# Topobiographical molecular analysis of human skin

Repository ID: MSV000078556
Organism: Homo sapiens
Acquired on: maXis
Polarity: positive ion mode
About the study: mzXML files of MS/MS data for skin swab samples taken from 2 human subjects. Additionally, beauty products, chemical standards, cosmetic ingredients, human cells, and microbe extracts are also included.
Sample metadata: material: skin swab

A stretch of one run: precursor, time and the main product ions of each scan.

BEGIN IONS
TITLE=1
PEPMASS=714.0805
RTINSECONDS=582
173.1541 100
231.1964 77
115.1133 65
269.7200 55
356.7841 46
233.1742 43
298.7395 40
327.7603 38
241.2009 31
385.8039 30
END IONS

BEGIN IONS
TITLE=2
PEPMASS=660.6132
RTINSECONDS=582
281.2489 100
283.2647 36
282.2479 35
575.4485 31
253.2156 26
173.1548 25
123.1160 22
231.1925 22
658.6406 21
241.2001 19
END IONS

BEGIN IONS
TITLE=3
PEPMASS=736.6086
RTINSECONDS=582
733.5195 100
733.0190 54
734.0182 42
269.2506 27
734.5292 24
117.0887 21
733.6293 20
735.0199 19
714.5350 17
734.2196 16
END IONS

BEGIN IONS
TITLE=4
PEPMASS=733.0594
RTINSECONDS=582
729.5117 100
729.0083 72
730.0139 67
115.1119 55
269.2467 52
233.1752 42
728.5030 38
731.2292 38
730.5547 35
173.1536 33
END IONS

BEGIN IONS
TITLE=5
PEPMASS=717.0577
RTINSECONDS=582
714.0373 100
714.5396 87
173.1537 83
715.0447 83
231.1945 50
117.0901 30
115.1108 27
175.1308 26
233.1742 24
298.7397 24
END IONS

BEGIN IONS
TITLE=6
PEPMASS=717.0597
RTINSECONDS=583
714.5408 100
714.0378 67
173.1535 53
715.0408 42
231.1949 35
715.5428 23
115.1104 21
117.0905 16
289.2379 15
356.7818 13
END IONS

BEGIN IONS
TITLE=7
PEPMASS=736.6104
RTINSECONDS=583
733.0153 100
733.5204 84
269.2439 51
734.0152 45
173.1533 44
734.5216 44
115.1105 38
233.1743 30
735.0066 29
728.0467 25
END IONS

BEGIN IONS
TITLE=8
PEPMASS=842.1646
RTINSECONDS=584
839.1393 100
838.6354 70
839.6415 52
840.1404 22
173.1533 9
840.6367 8
231.1967 7
117.0904 7
115.1108 6
233.1735 3
END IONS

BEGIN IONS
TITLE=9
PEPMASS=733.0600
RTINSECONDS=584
173.1531 100
729.0143 80
729.5162 63
730.5778 39
730.0239 34
115.1111 33
725.5012 28
731.2483 28
728.5073 27
269.2490 24
END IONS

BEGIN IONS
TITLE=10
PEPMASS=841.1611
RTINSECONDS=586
839.1368 100
838.6364 83
839.6389 44
173.1533 12
115.1108 7
231.1961 6
233.1747 4
117.0920 4
175.1324 4
END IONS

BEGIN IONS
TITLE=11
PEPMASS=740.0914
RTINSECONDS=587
737.0734 100
736.5686 77
737.5695 45
738.0689 39
173.1515 26
737.4863 20
738.5745 18
736.9963 16
736.5046 13
737.2965 12
END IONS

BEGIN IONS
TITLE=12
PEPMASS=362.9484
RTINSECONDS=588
163.0745 100
294.9347 25
164.0785 23
158.9663 17
105.0342 15
133.0871 14
152.1002 14
149.1284 13
272.8816 13
228.9052 12
END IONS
